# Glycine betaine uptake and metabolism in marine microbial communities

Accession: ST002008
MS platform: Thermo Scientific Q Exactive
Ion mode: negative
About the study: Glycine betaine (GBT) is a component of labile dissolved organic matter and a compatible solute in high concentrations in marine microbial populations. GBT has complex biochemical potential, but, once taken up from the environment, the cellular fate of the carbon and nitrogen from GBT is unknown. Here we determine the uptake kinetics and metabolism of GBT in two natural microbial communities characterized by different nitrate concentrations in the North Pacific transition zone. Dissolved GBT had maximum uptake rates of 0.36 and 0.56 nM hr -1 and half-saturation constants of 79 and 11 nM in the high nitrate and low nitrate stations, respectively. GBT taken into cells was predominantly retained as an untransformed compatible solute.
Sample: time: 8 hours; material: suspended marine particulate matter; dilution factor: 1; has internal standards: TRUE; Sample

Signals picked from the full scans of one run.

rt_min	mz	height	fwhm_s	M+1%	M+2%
13.38	111.0187	1.9e5	18	-	-
13.38	301.1627	1.3e5	8	-	-
13.38	188.9535	1.2e5	7	-	-
13.40	95.9789	1.4e5	15	-	-
13.43	60.8694	5.1e5	8	-	-
13.46	130.0399	5.6e5	7	-	-
13.46	227.8343	2.2e5	21	-	-
13.46	96.0555	1.4e5	5	-	-
13.47	61.0268	3.1e5	21	-	-
13.47	100.0391	1.6e5	8	-	-
13.49	87.0075	2.3e5	30	-	-
13.51	171.0666	7.1e5	7	-	-
13.51	131.0352	6.8e5	15	-	-
13.51	121.0507	6.1e5	7	-	-
13.51	159.0666	4.7e5	6	-	-
13.51	175.0616	4.5e5	18	-	-
13.51	144.0556	2.2e5	13	-	-
13.51	160.0506	2.0e5	15	-	-
13.51	172.0619	1.9e5	7	-	-
13.51	202.0727	1.9e5	10	-	-
13.51	119.0239	1.6e5	11	-	-
13.51	216.0886	1.5e5	11	-	-
13.54	60.8694	7.9e5	10	-	-
13.54	367.0356	2.2e5	9	-	-
13.54	205.1590	1.7e5	13	-	-
13.58	176.9317	2.0e5	13	-	-
13.61	142.9720	2.6e5	5	-	-
13.61	210.0588	2.0e5	22	-	-
13.61	97.9787	1.7e5	6	-	-
13.63	112.9980	1.8e5	28	-	-
13.63	129.0909	1.2e5	10	-	-
13.66	215.0736	2.5e5	12	-	-
13.68	108.0191	6.7e5	4	-	-
13.68	130.0399	6.1e5	6	-	-
13.68	90.0085	5.9e5	6	-	-
13.68	99.0186	5.3e5	6	-	-
13.68	189.0774	3.4e5	14	-	-
13.68	137.9397	2.5e5	7	-	-
13.68	173.0823	1.6e5	15	-	-
13.69	217.8971	2.8e5	6	-	-
13.71	198.9182	3.1e5	17	-	-
13.72	218.9047	4.2e5	19	-	-
13.72	103.9976	2.5e5	11	-	-
13.74	332.8375	2.3e5	10	-	-
13.75	82.0285	8.7e5	6	-	-
13.75	136.0504	8.6e5	6	-	-
13.75	105.0446	8.0e5	5	-	-
13.75	82.0397	7.9e5	10	-	-
13.75	163.0616	6.9e5	7	-	-
13.75	122.0348	6.4e5	5	-	-
13.75	95.0239	6.0e5	10	-	-
13.75	124.0504	6.0e5	11	-	-
13.75	107.0238	5.9e5	7	-	-
13.75	81.0444	5.8e5	7	-	-
13.75	150.0662	5.7e5	7	-	-
13.75	74.0234	4.9e5	10	-	-
13.75	65.9972	4.8e5	8	-	-
13.75	95.9509	4.8e5	11	-	-
13.75	81.9519	4.7e5	16	-	-
13.75	162.0663	4.5e5	12	-	-
13.75	110.0348	4.2e5	10	-	-
13.75	198.9267	4.1e5	15	-	-
13.75	227.8331	4.1e5	13	-	-
13.75	412.8310	3.6e5	12	-	-
13.75	67.0289	3.3e5	9	-	-
13.77	174.9365	6.5e5	23	-	-
13.77	134.0347	6.4e5	5	-	-
13.79	97.0470	3.1e5	7	-	-
13.79	96.8697	3.0e5	14	-	-
13.79	124.9538	2.9e5	9	-	-
13.79	61.0046	2.5e5	18	-	-
13.80	131.0352	8.1e5	11	-	-
13.82	60.8694	9.0e5	9	-	-
13.82	100.9589	4.4e5	15	-	-
13.82	96.8883	3.2e5	14	-	-
13.82	390.8623	3.0e5	8	-	-
13.83	314.8765	5.8e5	15	-	-
13.83	91.0208	3.5e5	27	-	-
13.85	88.0027	5.7e5	23	-	-
13.86	213.0726	2.2e5	8	-	-
13.90	148.0505	8.0e5	8	-	-
13.91	218.8934	2.9e5	21	-	-
13.93	232.8740	6.5e5	21	-	-
13.93	194.7833	1.7e5	4	-	-
13.94	217.8969	2.6e5	7	-	-
13.96	115.0388	2.0e5	18	-	-
13.98	152.9165	7.4e5	26	-	-
13.98	110.0347	3.4e5	8	-	-
13.98	99.0187	2.6e5	17	-	-
13.98	138.9366	2.2e5	9	-	-
13.98	138.0186	1.3e5	24	-	-
13.99	137.9396	3.0e5	16	-	-
13.99	117.0181	1.9e5	19	-	-
14.01	196.8847	2.1e5	11	-	-
14.01	434.8131	1.9e5	6	-	-
14.02	103.9976	3.6e5	21	-	-
14.02	214.0797	1.7e5	73	-	-
14.06	61.0269	2.2e5	11	-	-
14.06	114.9350	1.8e5	17	-	-
14.06	213.0728	1.5e5	8	-	-
